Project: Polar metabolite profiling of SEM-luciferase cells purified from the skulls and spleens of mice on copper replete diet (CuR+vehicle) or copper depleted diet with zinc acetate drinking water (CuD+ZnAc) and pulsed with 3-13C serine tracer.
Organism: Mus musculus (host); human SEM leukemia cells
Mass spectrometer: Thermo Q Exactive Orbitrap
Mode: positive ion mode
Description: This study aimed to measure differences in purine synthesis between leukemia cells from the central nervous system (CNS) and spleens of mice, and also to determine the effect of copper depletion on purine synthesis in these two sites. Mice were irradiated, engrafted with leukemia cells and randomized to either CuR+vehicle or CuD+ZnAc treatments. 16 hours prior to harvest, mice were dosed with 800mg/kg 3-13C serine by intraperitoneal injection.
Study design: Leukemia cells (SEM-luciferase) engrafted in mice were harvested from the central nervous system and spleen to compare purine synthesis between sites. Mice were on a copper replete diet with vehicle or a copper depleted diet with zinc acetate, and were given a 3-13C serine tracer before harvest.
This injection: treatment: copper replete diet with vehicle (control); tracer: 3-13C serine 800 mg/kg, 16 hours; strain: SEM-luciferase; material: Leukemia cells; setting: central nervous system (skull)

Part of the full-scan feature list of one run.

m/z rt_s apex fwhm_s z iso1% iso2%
222.146 429 1.1e5 9 - - -
260.178 429 1.1e5 8 - - -
332.025 431 5.0e5 33 - - -
172.060 431 1.9e5 36 - - -
329.969 431 1.7e5 10 - - -
214.226 431 1.4e5 29 - - -
332.969 432 4.5e5 14 - - -
336.964 432 2.2e5 16 - - -
334.019 432 1.6e5 10 - - -
429.363 432 1.4e5 18 - - -
158.117 432 1.3e5 10 - - -
245.107 432 1.2e5 17 - - -
247.134 433 7.0e5 21 - - -
332.061 433 6.6e5 17 - - -
327.973 433 5.1e5 14 - - -
334.965 433 3.5e5 17 - - -
145.169 433 3.0e5 119 - - -
155.106 433 1.9e5 73 - - -
326.975 433 1.8e5 9 - - -
300.065 434 4.0e5 33 - - -
152.047 434 2.7e5 89 - - -
205.189 434 2.5e5 70 - - -
262.121 434 2.2e5 18 - - -
666.098 434 2.1e5 15 - - -
229.114 435 5.9e5 51 - - -
259.043 435 4.5e5 31 - - -
292.106 435 2.8e5 37 - - -
190.107 435 2.7e5 121 - - -
309.029 435 2.3e5 89 - - -
227.099 435 2.1e5 44 - - -
189.984 435 1.9e5 12 - - -
278.125 435 1.7e5 8 - - -
116.143 435 1.7e5 23 - - -
782.536 435 1.4e5 10 - - -
367.075 436 6.5e5 66 - - -
117.113 436 4.4e5 14 - - -
153.090 436 4.3e5 15 - - -
235.072 436 1.8e5 10 - - -
173.200 436 1.8e5 48 - - -
101.107 436 1.7e5 32 - - -
160.180 436 1.5e5 30 - - -
188.091 436 1.3e5 9 - - -
200.102 438 7.1e5 18 - - -
234.072 438 7.0e5 25 - - -
250.045 438 3.2e5 16 - - -
230.002 438 3.0e5 14 - - -
322.092 438 2.5e5 16 - - -
387.070 438 2.3e5 15 - - -
242.059 438 2.3e5 8 - - -
189.178 438 1.8e5 18 - - -
221.000 438 1.5e5 9 - - -
343.145 438 1.5e5 8 - - -
168.068 439 5.4e5 127 - - -
155.044 439 2.5e5 75 - - -
80.948 439 2.5e5 20 - - -
230.023 440 6.0e5 15 - - -
342.989 440 5.6e5 20 - - -
220.079 440 4.4e5 20 - - -
247.087 440 2.3e5 23 - - -
347.081 440 1.7e5 47 - - -
219.992 440 1.6e5 17 - - -
231.045 440 1.5e5 11 - - -
196.096 440 1.4e5 47 - - -
327.066 440 1.4e5 8 - - -
202.070 441 6.7e5 17 - - -
301.041 441 5.6e5 13 - - -
397.052 441 5.6e5 15 - - -
396.373 441 4.8e5 18 - - -
237.103 441 4.5e5 14 - - -
401.192 441 4.4e5 20 - - -
191.065 441 4.3e5 18 - - -
192.086 441 4.1e5 11 - - -
344.986 441 3.7e5 26 - - -
166.070 441 3.3e5 24 - - -
128.070 441 3.3e5 131 - - -
315.068 441 2.8e5 23 - - -
168.157 441 2.4e5 133 - - -
248.011 441 2.3e5 10 - - -
365.088 441 2.1e5 52 - - -
303.057 441 2.1e5 15 - - -
401.047 441 1.8e5 10 - - -
269.203 441 1.8e5 9 - - -
267.188 441 1.6e5 15 - - -
231.093 442 6.3e5 23 - - -
225.069 442 5.8e5 17 - - -
248.107 442 5.6e5 13 - - -
347.042 442 5.5e5 18 - - -
190.034 442 5.5e5 18 - - -
276.186 442 5.4e5 71 - - -
715.992 442 4.9e5 31 - - -
319.050 442 4.8e5 14 - - -
345.029 442 4.3e5 15 - - -
277.093 442 4.2e5 15 - - -
273.050 442 4.2e5 10 - - -
357.065 442 3.4e5 15 - - -
174.075 442 3.4e5 25 - - -
383.380 442 2.6e5 11 - - -
405.078 442 2.4e5 18 - - -
196.060 442 2.3e5 23 - - -
216.084 442 2.1e5 21 - - -
319.064 442 2.0e5 15 - - -
195.061 442 1.8e5 17 - - -
246.063 442 1.7e5 14 - - -
346.108 442 1.7e5 15 - - -
293.075 443 7.5e5 14 - - -
314.073 443 6.5e5 14 - - -
719.986 443 4.2e5 33 - - -
250.982 443 4.2e5 22 - - -
208.043 443 3.9e5 18 - - -
219.131 443 3.6e5 22 - - -
194.084 443 2.6e5 38 - - -
289.993 443 2.1e5 11 - - -
266.079 443 1.9e5 9 - - -
146.165 444 3.0e5 56 - - -
241.125 444 2.6e5 18 - - -
280.093 444 2.2e5 6 - - -
140.034 444 2.1e5 23 - - -
167.033 444 1.7e5 11 - - -
323.050 446 8.0e5 14 - - -
156.028 446 7.9e5 17 - - -
90.091 446 6.3e5 61 - - -
721.983 446 3.5e5 24 - - -
201.086 446 3.3e5 21 - - -
207.075 446 3.1e5 10 - - -
142.049 446 3.1e5 18 - - -
227.052 446 2.3e5 21 - - -
255.201 446 2.0e5 88 - - -
221.062 446 1.9e5 10 - - -
238.087 446 1.9e5 9 - - -
283.069 446 1.7e5 13 - - -
81.033 446 1.7e5 7 - - -
307.054 447 8.1e5 23 - - -
203.055 447 8.0e5 17 - - -
336.312 447 6.8e5 34 - - -
261.053 447 5.9e5 20 - - -
717.989 447 5.5e5 32 - - -
239.135 447 4.6e5 34 - - -
143.033 447 4.5e5 18 - - -
243.043 447 4.1e5 15 - - -
178.070 447 3.7e5 16 - - -
141.018 447 3.6e5 17 - - -
233.061 447 3.5e5 10 - - -
144.029 447 3.2e5 13 - - -
340.992 447 2.7e5 22 - - -
113.023 447 2.0e5 13 - - -
124.039 447 1.9e5 21 - - -
733.963 447 1.9e5 14 - - -
284.285 447 1.5e5 7 - - -
142.086 447 1.5e5 29 - - -
118.049 447 1.5e5 8 - - -
310.299 448 3.9e5 14 - - -
111.007 448 3.6e5 16 - - -
286.103 448 3.2e5 14 - - -
256.257 448 2.0e5 13 - - -
197.044 448 1.9e5 17 - - -
109.101 448 1.5e5 10 - - -
181.037 449 9.0e5 25 - - -
413.983 449 4.8e5 21 - - -
230.042 449 3.3e5 21 - - -
282.269 449 2.7e5 16 - - -
165.018 449 2.5e5 22 - - -
215.053 449 2.3e5 14 - - -
185.044 449 1.9e5 6 - - -
213.085 449 1.9e5 15 - - -
222.109 449 1.8e5 53 - - -
347.081 449 1.6e5 6 - - -
147.028 450 8.0e5 14 - - -
289.045 450 4.3e5 18 - - -
375.179 450 3.3e5 20 - - -
340.332 450 3.3e5 18 - - -
206.064 450 3.3e5 10 - - -
214.097 450 2.0e5 13 - - -
156.101 450 1.5e5 13 - - -
550.028 451 6.0e5 17 - - -
308.058 451 2.7e5 8 - - -
664.022 451 2.7e5 19 - - -
611.020 451 2.4e5 7 - - -
114.115 451 2.3e5 19 - - -
236.072 451 2.2e5 13 - - -
607.024 452 7.7e5 22 - - -
323.977 452 6.8e5 17 - - -
662.026 452 5.4e5 19 - - -
604.030 452 2.9e5 8 - - -
288.005 454 9.5e5 14 - - -
344.025 454 6.5e5 23 - - -
411.099 454 6.3e5 8 - - -
403.061 454 5.4e5 11 - - -
606.027 454 4.9e5 6 - - -
875.043 454 3.8e5 11 - - -
370.115 454 1.9e5 9 - - -
553.024 455 8.8e5 17 - - -
316.085 455 7.6e5 15 - - -
342.087 455 6.0e5 25 - - -
178.122 455 5.8e5 24 - - -
230.182 455 3.9e5 10 - - -
397.022 455 3.9e5 19 - - -
351.142 455 3.3e5 18 - - -
332.081 455 2.9e5 15 - - -
440.035 455 2.9e5 8 - - -
449.022 455 2.2e5 13 - - -
245.188 455 1.9e5 94 - - -
116.143 455 1.7e5 18 - - -
323.967 456 8.0e5 21 - - -
555.022 456 8.0e5 17 - - -
609.021 456 7.2e5 8 - - -
292.093 456 6.7e5 22 - - -
79.229 456 6.6e5 25 - - -
658.032 456 6.5e5 18 - - -
79.227 456 5.7e5 24 - - -
79.007 456 5.2e5 24 - - -
452.018 456 4.7e5 21 - - -
79.005 456 4.6e5 24 - - -
656.035 456 4.5e5 16 - - -
443.142 456 4.4e5 16 - - -
79.449 456 4.2e5 23 - - -
375.073 456 3.9e5 31 - - -
129.018 456 3.6e5 17 - - -
235.185 456 3.6e5 13 - - -
872.048 456 3.5e5 17 - - -
293.028 456 3.4e5 8 - - -
253.086 456 2.4e5 16 - - -
605.027 457 9.4e5 18 - - -
389.037 457 8.8e5 23 - - -
660.029 457 8.8e5 19 - - -
551.027 457 5.8e5 19 - - -
79.451 457 5.5e5 24 - - -
874.044 457 5.3e5 11 - - -
556.020 457 5.3e5 16 - - -
279.034 457 5.3e5 15 - - -
603.031 457 4.9e5 24 - - -
505.018 457 4.6e5 19 - - -
325.964 457 3.5e5 13 - - -
79.672 457 3.3e5 22 - - -
98.096 457 3.1e5 130 - - -
341.028 457 2.8e5 17 - - -
185.055 458 8.1e5 13 - - -
458.097 458 4.9e5 8 - - -
167.044 458 3.5e5 13 - - -
215.064 458 3.5e5 28 - - -
87.091 458 2.2e5 13 - - -
73.076 459 6.9e5 7 - - -
361.937 459 6.1e5 17 - - -
262.095 459 6.1e5 10 - - -
314.096 459 5.5e5 11 - - -
289.031 459 5.5e5 25 - - -
299.079 459 5.4e5 15 - - -
78.067 459 5.2e5 11 - - -
107.065 459 5.0e5 15 - - -
447.025 459 3.9e5 18 - - -
445.028 459 3.6e5 22 - - -
86.096 459 3.2e5 13 - - -
71.073 459 3.2e5 14 - - -
720.022 459 3.0e5 21 - - -
194.065 459 2.9e5 25 - - -
589.106 459 2.8e5 14 - - -
79.671 459 2.6e5 21 - - -
708.041 459 1.9e5 11 - - -
361.071 460 7.8e5 16 - - -
274.095 460 7.7e5 15 - - -
258.216 460 7.1e5 21 - - -
111.055 460 5.9e5 16 - - -
339.032 460 4.1e5 22 - - -
91.713 460 3.7e5 11 - - -
296.086 460 3.7e5 31 - - -
141.065 460 3.6e5 26 - - -
154.049 460 3.3e5 55 - - -
78.785 460 3.2e5 19 - - -
713.997 460 3.2e5 22 - - -
78.784 460 2.8e5 21 - - -
71.072 460 2.7e5 14 - - -
97.076 460 1.9e5 15 - - -
410.051 462 9.1e5 24 - - -
157.073 462 8.2e5 11 - - -
499.186 462 6.9e5 15 - - -
405.187 462 5.3e5 23 - - -
438.353 462 4.9e5 23 - - -
291.002 462 4.5e5 18 - - -
300.074 462 4.3e5 16 - - -
121.062 462 2.4e5 9 - - -
176.091 462 2.3e5 21 - - -
166.062 462 2.2e5 11 - - -
432.118 463 7.7e5 9 - - -
337.080 463 6.9e5 54 - - -
98.984 463 6.7e5 8 - - -
86.096 463 5.5e5 6 - - -
164.090 463 5.4e5 9 - - -
263.138 463 4.9e5 10 - - -
115.050 463 4.8e5 21 - - -
72.055 463 3.3e5 11 - - -
240.095 463 2.9e5 11 - - -
97.028 463 2.4e5 14 - - -
150.112 463 2.1e5 23 - - -
158.164 464 6.8e5 30 - - -
122.069 464 5.6e5 11 - - -
145.169 464 4.5e5 24 - - -
212.163 464 3.5e5 99 - - -
198.148 464 3.5e5 32 - - -
433.069 464 3.2e5 23 - - -
409.055 464 2.3e5 22 - - -
133.082 465 7.2e5 14 - - -
612.137 465 6.4e5 11 - - -
251.118 465 6.0e5 14 - - -
515.180 465 5.5e5 13 - - -
123.988 465 4.1e5 19 - - -
810.569 465 3.8e5 14 - - -
226.119 465 3.6e5 21 - - -
283.101 465 3.3e5 17 - - -
89.107 465 2.9e5 38 - - -
435.194 465 2.7e5 17 - - -
216.193 465 2.4e5 8 - - -
426.346 465 2.4e5 21 - - -
190.129 466 7.0e5 14 - - -
194.117 466 5.3e5 130 - - -
367.075 466 5.2e5 15 - - -
117.113 466 4.6e5 18 - - -
688.081 466 4.1e5 11 - - -
153.090 466 3.9e5 10 - - -
169.169 466 3.6e5 18 - - -
160.180 466 2.6e5 13 - - -
251.179 466 2.1e5 17 - - -
146.081 466 1.9e5 23 - - -
117.138 467 5.0e5 24 - - -
302.232 467 4.0e5 18 - - -
136.021 467 2.5e5 16 - - -
168.065 467 2.1e5 30 - - -
124.086 468 8.8e5 32 - - -
115.122 468 8.0e5 32 - - -
412.367 468 7.8e5 18 - - -
358.055 468 6.9e5 21 - - -
428.359 468 5.8e5 23 - - -
296.055 468 5.3e5 13 - - -
211.017 468 5.1e5 11 - - -
186.196 468 4.5e5 28 - - -
518.223 468 3.4e5 22 - - -
159.112 468 3.2e5 25 - - -
488.205 468 1.7e5 8 - - -
199.059 468 1.6e5 7 - - -
812.583 468 1.3e5 14 - - -
184.180 470 9.4e5 29 - - -
410.352 470 6.1e5 25 - - -
131.081 470 4.1e5 20 - - -
333.088 470 4.0e5 14 - - -
205.189 470 3.0e5 20 - - -
227.180 470 2.4e5 22 - - -
186.075 470 2.2e5 15 - - -
736.510 470 2.1e5 16 - - -
87.091 470 2.1e5 21 - - -
112.075 470 1.7e5 13 - - -
298.085 470 1.7e5 5 - - -
159.157 470 1.5e5 16 - - -
136.075 470 1.2e5 9 - - -
297.123 471 2.6e5 9 - - -
309.029 471 2.1e5 11 - - -
283.165 471 1.8e5 18 - - -
221.015 471 1.7e5 8 - - -
198.112 471 1.2e5 11 - - -
152.047 472 2.7e5 21 - - -
219.992 472 2.3e5 18 - - -
230.171 472 1.6e5 9 - - -
665.131 473 5.8e5 17 - - -
234.072 473 3.8e5 48 - - -
345.040 473 3.8e5 16 - - -
230.091 473 3.7e5 18 - - -
227.134 473 2.8e5 18 - - -
333.099 473 2.3e5 7 - - -
681.450 473 2.2e5 37 - - -
411.355 473 2.0e5 15 - - -
167.081 473 1.8e5 15 - - -
468.360 473 1.6e5 18 - - -
150.127 473 1.5e5 15 - - -
328.096 473 1.5e5 17 - - -
377.031 474 6.7e5 21 - - -
398.088 474 5.7e5 13 - - -
394.331 474 3.3e5 30 - - -
526.398 474 3.1e5 38 - - -
582.955 474 3.1e5 16 - - -
461.332 474 2.4e5 17 - - -
170.117 474 2.3e5 34 - - -
209.152 474 2.1e5 24 - - -
708.480 474 1.9e5 10 - - -
126.054 474 1.8e5 11 - - -
844.407 474 1.7e5 18 - - -
440.918 474 1.7e5 5 - - -
96.080 474 1.6e5 8 - - -
187.069 474 1.4e5 6 - - -
312.264 474 1.3e5 9 - - -
526.106 474 1.2e5 9 - - -
373.020 474 1.2e5 8 - - -
419.059 475 5.5e5 21 - - -
431.359 475 2.7e5 18 - - -
214.030 475 2.4e5 11 - - -
329.131 475 2.2e5 13 - - -
391.120 475 1.7e5 11 - - -
176.139 477 4.1e5 16 - - -
702.097 477 2.7e5 8 - - -
323.081 477 2.4e5 20 - - -
222.109 477 2.0e5 17 - - -
459.048 477 1.5e5 8 - - -
142.122 477 1.5e5 15 - - -
392.015 478 2.8e5 6 - - -
